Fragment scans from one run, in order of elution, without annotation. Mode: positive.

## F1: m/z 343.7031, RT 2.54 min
Peak m/z: 86.0975, 112.0866, 120.0794, 127.0862, 142.0974, 154.0967, 155.0808, 156.0949, 157.1069, 169.1081, 172.1125, 183.1488, 186.1346, 197.1031, 214.1294, 215.1354, 216.1309, 217.1333, 229.1544, 230.1574, 311.1848
abundance: 4, 17, 11, 10, 34, 4, 10, 20, 8, 14, 4, 8, 12, 7, 35, 5, 4, 5, 100, 12, 10

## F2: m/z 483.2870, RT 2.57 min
Peak m/z: 86.0964, 98.0605, 120.0799, 126.0533, 129.1006, 169.1321, 183.1496, 195.1115, 211.1437, 215.1389, 216.1409, 294.1805, 308.1959, 316.1852, 316.6905, 391.2312, 409.2459, 417.7393, 418.2390
abundance: 14, 4, 3, 6, 3, 5, 18, 4, 18, 100, 12, 4, 9, 7, 3, 4, 6, 6, 3

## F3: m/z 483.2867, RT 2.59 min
Peak m/z: 84.0434, 86.0958, 98.0595, 101.0695, 126.0540, 183.1484, 195.1144, 211.1436, 215.1389, 216.1428, 294.1787, 308.1983, 316.1851, 391.2334, 409.2433, 417.7417, 418.2379
abundance: 4, 14, 4, 4, 6, 21, 3, 17, 100, 10, 4, 6, 5, 3, 4, 6, 4

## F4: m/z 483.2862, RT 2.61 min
Peak m/z: 86.0956, 101.0699, 126.0540, 183.1482, 211.1436, 212.1462, 215.1383, 216.1418, 294.1818, 308.1956, 316.1875, 316.6886, 409.2416, 417.7385, 418.2401, 440.2482
abundance: 14, 3, 5, 16, 18, 3, 100, 11, 4, 7, 5, 3, 5, 6, 3, 3

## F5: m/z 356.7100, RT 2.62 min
Peak m/z: 86.0992, 112.0876, 120.0803, 124.0843, 125.1087, 129.1008, 141.0993, 152.0815, 153.1033, 154.1054, 155.1041, 169.1022, 180.0755, 183.1203, 183.1482, 195.1208, 197.1013, 212.1555, 223.1187, 229.1536, 240.1458, 337.2014
abundance: 7, 9, 16, 8, 9, 8, 9, 11, 17, 9, 28, 31, 7, 10, 11, 7, 14, 10, 11, 100, 29, 12

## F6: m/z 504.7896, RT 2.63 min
Peak m/z: 86.0956, 101.0695, 115.0862, 116.0690, 133.0602, 197.1280, 198.1228, 213.0868, 226.1182, 229.1540, 230.1131, 231.1162, 325.1866, 339.2036, 438.2693, 468.2445
abundance: 11, 3, 3, 4, 4, 8, 4, 12, 12, 4, 100, 12, 5, 8, 6, 9

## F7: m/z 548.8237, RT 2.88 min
Peak m/z: 86.0959, 120.0793, 140.0699, 169.1347, 184.1110, 185.0911, 197.1288, 202.1181, 212.1024, 217.1339, 229.1530, 230.1118, 279.1730, 296.1983, 361.2160, 361.7175, 376.2240, 395.2624, 473.2755, 474.2789, 507.2939, 525.3032
abundance: 21, 29, 32, 35, 13, 12, 39, 16, 17, 19, 12, 16, 13, 22, 35, 18, 17, 14, 100, 27, 12, 15

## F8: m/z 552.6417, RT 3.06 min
Peak m/z: 86.0967, 98.0589, 120.0789, 126.0561, 132.1003, 183.1511, 211.1414, 213.0884, 260.1248, 294.1617, 357.6952, 422.2139, 477.2538, 477.5833, 485.2697, 500.2736, 514.9479, 515.2845, 515.6147, 515.9520, 517.2907, 550.2782
abundance: 70, 28, 12, 11, 11, 13, 17, 8, 9, 10, 9, 8, 10, 17, 8, 10, 90, 100, 62, 14, 13, 11

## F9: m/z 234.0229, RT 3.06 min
Peak m/z: 84.0807, 86.0961, 105.0280, 106.0349, 136.0523, 147.0774, 152.0998, 159.1080, 160.0690, 164.0014, 175.1501, 189.0886, 213.0164, 215.1186, 216.0096, 217.1264, 234.0250
abundance: 12, 6, 16, 10, 15, 9, 7, 7, 5, 9, 7, 8, 11, 8, 5, 6, 100

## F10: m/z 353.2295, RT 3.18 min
Peak m/z: 101.0701, 120.0784, 124.0813, 136.0731, 141.0795, 152.0016, 156.0773, 158.1161, 181.0771, 184.1143, 198.0981, 222.1213, 238.0952, 239.1644, 250.0724, 281.1081, 306.0863, 319.2274, 325.1552, 342.1933, 351.2133, 353.2285
abundance: 5, 11, 7, 8, 5, 5, 7, 6, 5, 5, 5, 6, 6, 7, 6, 5, 5, 7, 7, 6, 10, 100

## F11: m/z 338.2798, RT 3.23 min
Peak m/z: 86.0784, 109.0216, 112.0783, 125.1043, 126.0992, 130.0558, 138.1029, 142.0862, 154.1311, 158.0298, 166.0876, 166.1309, 167.1401, 174.0895, 204.0996, 208.1417, 226.1545, 227.1588, 228.2095, 254.2085, 323.2454, 338.2807
abundance: 1, 1, 1, 1, 1, 1, 1, 2, 3, 1, 1, 3, 1, 1, 1, 1, 15, 3, 1, 1, 1, 100

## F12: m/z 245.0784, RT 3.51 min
Peak m/z: 86.0934, 91.0517, 110.0691, 113.0692, 115.0647, 117.0686, 118.0823, 120.0796, 143.1097, 153.9839, 154.0706, 181.1018, 186.0298, 186.0924, 200.0316, 209.1344, 224.1382, 226.1204, 230.9237, 231.0465, 233.1236, 245.0793
abundance: 15, 16, 15, 14, 13, 16, 26, 29, 15, 16, 28, 17, 14, 13, 17, 15, 19, 16, 16, 14, 22, 100

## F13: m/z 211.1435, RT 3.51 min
Peak m/z: 75.0308, 86.0774, 86.0978, 98.0634, 114.0884, 119.0850, 121.1016, 146.9936, 153.0721, 154.0755, 155.1591, 167.0461, 168.0259, 183.1480, 185.1832, 188.0185, 188.0754, 194.0474, 199.0491, 211.1408
abundance: 8, 10, 11, 10, 12, 11, 11, 7, 10, 8, 18, 8, 16, 21, 9, 9, 14, 11, 5, 100

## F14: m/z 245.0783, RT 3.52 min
Peak m/z: 86.0949, 120.0793, 141.0497, 154.0717, 161.0711, 161.9939, 166.1277, 171.0252, 171.0842, 176.0754, 178.9995, 189.1275, 194.1382, 197.1261, 205.0620, 217.1240, 218.1062, 224.1792, 227.1772, 229.1237, 233.1250, 245.0776
abundance: 6, 30, 12, 7, 12, 9, 11, 9, 8, 7, 9, 7, 11, 8, 11, 7, 10, 14, 9, 7, 11, 100

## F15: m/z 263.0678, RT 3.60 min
Peak m/z: 110.0881, 116.0698, 120.0796, 133.0664, 170.0243, 175.0294, 189.0032, 208.9253, 216.0730, 216.9303, 217.0845, 217.1664, 223.2655, 228.1356, 237.0879, 241.0909, 243.0539, 245.1404, 247.0339, 260.1005, 260.8395, 263.0667
abundance: 10, 36, 9, 7, 7, 6, 7, 7, 9, 7, 9, 6, 10, 7, 8, 8, 7, 11, 10, 9, 13, 100

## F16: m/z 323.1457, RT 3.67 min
Peak m/z: 86.0954, 102.9957, 105.0707, 115.0839, 150.1338, 157.9931, 159.1163, 171.0903, 226.0835, 233.0770, 241.1685, 251.0987, 256.0823, 264.0686, 265.2082, 268.1045, 283.1040, 293.1585, 298.9779, 301.1246, 303.2306, 323.1457
abundance: 5, 4, 6, 5, 3, 5, 4, 5, 4, 5, 4, 4, 4, 4, 6, 4, 5, 4, 4, 5, 4, 100

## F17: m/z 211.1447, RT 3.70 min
Peak m/z: 86.0948, 98.0497, 98.0634, 121.1015, 125.9891, 138.1290, 150.1452, 153.0670, 155.1035, 158.9695, 177.1641, 182.1131, 183.1530, 185.1640, 194.1237, 195.1646, 211.1453
abundance: 24, 8, 6, 7, 7, 8, 6, 6, 6, 9, 5, 6, 16, 9, 9, 6, 100

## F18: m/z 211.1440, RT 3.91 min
Peak m/z: 86.0966, 95.0879, 98.0582, 128.1079, 138.1245, 150.0799, 156.1606, 166.1177, 167.1456, 168.9494, 170.0154, 175.9549, 176.0865, 177.1003, 188.0197, 201.0451, 211.1452
abundance: 4, 3, 4, 5, 10, 6, 5, 6, 6, 5, 5, 6, 12, 4, 4, 4, 100

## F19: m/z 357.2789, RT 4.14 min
Peak m/z: 81.0694, 83.0852, 114.9147, 129.1040, 147.1210, 149.1320, 161.1402, 175.1445, 177.1687, 183.1138, 201.1595, 217.1946, 239.0936, 243.2097, 249.1836, 257.1902, 264.1947, 275.1975, 309.9308, 334.9942, 341.1428, 357.2773
abundance: 26, 10, 12, 13, 16, 11, 20, 24, 14, 12, 12, 14, 11, 11, 13, 15, 12, 15, 12, 12, 14, 100

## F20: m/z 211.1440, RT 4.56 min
Peak m/z: 86.0682, 86.0967, 98.0578, 108.9947, 130.0366, 140.1449, 148.0477, 153.0537, 154.0699, 165.0210, 167.9553, 169.0958, 171.1087, 211.1466
abundance: 10, 21, 9, 13, 8, 10, 10, 13, 7, 6, 10, 13, 8, 100

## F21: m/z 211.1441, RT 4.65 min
Peak m/z: 84.9605, 86.0944, 97.9948, 98.0610, 99.9845, 111.0418, 114.0902, 115.0724, 123.0515, 142.0160, 147.0842, 151.0336, 154.0690, 175.9566, 181.0868, 185.1686, 194.1124, 211.1468
abundance: 14, 37, 14, 33, 6, 9, 21, 11, 10, 13, 8, 10, 14, 11, 11, 12, 7, 100

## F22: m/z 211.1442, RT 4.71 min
Peak m/z: 86.0944, 98.0595, 126.0442, 129.9348, 131.0632, 144.9299, 154.0606, 169.1475, 177.0048, 183.1475, 209.0484, 209.1188, 211.1459
abundance: 38, 11, 7, 9, 7, 8, 6, 12, 8, 10, 12, 9, 100

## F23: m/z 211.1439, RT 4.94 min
Peak m/z: 86.0994, 98.0592, 115.0975, 138.1229, 151.0381, 154.0833, 155.1463, 167.1622, 173.1383, 183.1422, 189.1041, 195.1055, 211.1466
abundance: 22, 8, 5, 7, 8, 5, 6, 15, 10, 17, 9, 5, 100

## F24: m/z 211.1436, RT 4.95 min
Peak m/z: 82.0239, 86.0967, 98.0534, 110.0643, 118.9448, 136.9815, 139.0076, 140.9214, 146.9911, 149.0114, 149.0977, 168.1417, 170.9581, 182.9267, 183.1525, 187.1144, 188.0177, 193.1054, 209.1371, 211.1453
abundance: 3, 14, 6, 6, 4, 4, 4, 5, 5, 6, 4, 5, 7, 2, 11, 7, 4, 3, 5, 100

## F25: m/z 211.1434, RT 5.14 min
Peak m/z: 86.0934, 98.0556, 99.0631, 105.0285, 111.0909, 113.0664, 139.0414, 150.1252, 152.0794, 154.0667, 155.1461, 168.0813, 183.1505, 188.9600, 194.1134, 211.1397
abundance: 6, 11, 12, 4, 6, 7, 8, 6, 10, 6, 8, 13, 6, 5, 9, 100

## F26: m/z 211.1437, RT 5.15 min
Peak m/z: 86.1006, 97.0628, 114.0888, 118.9042, 129.9234, 138.1378, 140.0546, 147.1171, 149.0119, 155.1432, 168.1392, 183.1451, 204.9767, 211.1454
abundance: 7, 6, 5, 5, 5, 9, 6, 4, 5, 8, 4, 6, 6, 100

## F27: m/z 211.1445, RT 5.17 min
Peak m/z: 85.0628, 86.0966, 97.9921, 98.0602, 98.9738, 99.0437, 123.0488, 125.9602, 140.1352, 155.1564, 166.9547, 168.1350, 169.1073, 170.9238, 183.1030, 192.0670, 211.1472
abundance: 6, 22, 6, 7, 9, 8, 7, 4, 5, 6, 6, 10, 9, 8, 6, 10, 100

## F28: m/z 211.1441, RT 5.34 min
Peak m/z: 82.0250, 98.0573, 109.1018, 143.9964, 168.1422, 183.1000, 183.1484, 184.1473, 187.0057, 200.1067, 211.1451
abundance: 9, 11, 7, 7, 8, 12, 6, 6, 9, 10, 100

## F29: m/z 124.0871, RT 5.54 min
Peak m/z: 97.9933, 124.0854
abundance: 13, 100

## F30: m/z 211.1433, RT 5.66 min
Peak m/z: 86.0808, 86.0954, 114.0908, 140.1441, 147.0000, 155.0757, 155.1527, 157.1676, 165.0935, 169.9123, 172.9732, 192.1025, 211.1453
abundance: 6, 8, 8, 4, 4, 6, 3, 6, 6, 4, 4, 4, 100

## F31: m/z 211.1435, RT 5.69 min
Peak m/z: 92.0208, 98.0727, 140.9112, 151.9791, 154.0635, 167.0345, 172.0849, 175.1193, 175.9543, 183.1160, 185.0904, 185.1180, 185.1644, 194.0273, 201.9312, 208.1418, 211.1473
abundance: 14, 13, 8, 8, 11, 7, 10, 9, 15, 9, 5, 13, 12, 13, 7, 19, 100

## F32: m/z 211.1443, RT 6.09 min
Peak m/z: 86.0984, 99.0637, 114.0801, 114.0939, 124.1159, 125.0836, 139.1304, 140.1415, 153.0650, 154.0714, 164.1128, 164.9792, 165.1057, 180.9578, 184.0854, 184.1535, 211.1470
abundance: 17, 9, 4, 7, 6, 10, 6, 8, 4, 7, 4, 7, 8, 8, 4, 10, 100

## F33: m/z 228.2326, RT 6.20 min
Peak m/z: 76.9308, 84.9598, 86.0972, 114.0926, 143.9998, 145.9549, 171.1097, 181.1010, 181.1374, 199.1761, 205.0132, 211.1141, 228.2345
abundance: 8, 6, 4, 6, 5, 6, 5, 5, 10, 4, 6, 5, 100

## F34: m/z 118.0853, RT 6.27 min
Peak m/z: 94.9391, 118.0857
abundance: 6, 100

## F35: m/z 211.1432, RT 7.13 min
Peak m/z: 83.0856, 86.0959, 92.0586, 97.0975, 98.0637, 151.0701, 151.1526, 154.0713, 166.9647, 185.1870, 211.1402
abundance: 6, 5, 9, 5, 8, 5, 8, 7, 7, 8, 100

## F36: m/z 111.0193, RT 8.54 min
Peak m/z: 78.9999, 83.9971, 84.9929, 88.0039, 97.0088, 98.0048, 105.1306, 106.0142, 107.0124, 109.0142
abundance: 23, 19, 3, 100, 63, 26, 4, 3, 13, 8

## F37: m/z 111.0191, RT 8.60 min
Peak m/z: 78.9989, 83.9958, 88.0039, 89.0005, 92.9981, 97.0090, 97.9994, 99.0026, 100.0146, 106.0122, 109.0145, 111.0205
abundance: 29, 7, 100, 12, 5, 39, 10, 6, 4, 9, 4, 6

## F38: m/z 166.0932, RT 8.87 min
Peak m/z: 82.9465, 83.0481, 83.0587, 84.0434, 120.0782, 121.0723, 124.0878, 125.0823, 126.1086, 131.0481, 140.1164, 140.9534, 149.1088, 150.0957
abundance: 12, 14, 17, 13, 100, 11, 82, 30, 28, 15, 13, 19, 10, 16

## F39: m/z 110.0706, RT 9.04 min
Peak m/z: 78.9992, 83.9958, 88.0027, 97.0083, 100.0133, 106.0143, 110.0691
abundance: 28, 10, 59, 22, 10, 9, 100

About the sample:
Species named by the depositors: Homo sapiens
Acquired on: maXis
Medium: reinforced clostridial medium
Strain: Lactobacillus iners UPII 143-D
Extract: SPE, 100% methanol elution
Material: culture supernatant
Setting: aerobic
Method: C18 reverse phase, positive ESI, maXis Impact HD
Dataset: HMP cultures full set
Tags: bacteria, cultures, gut
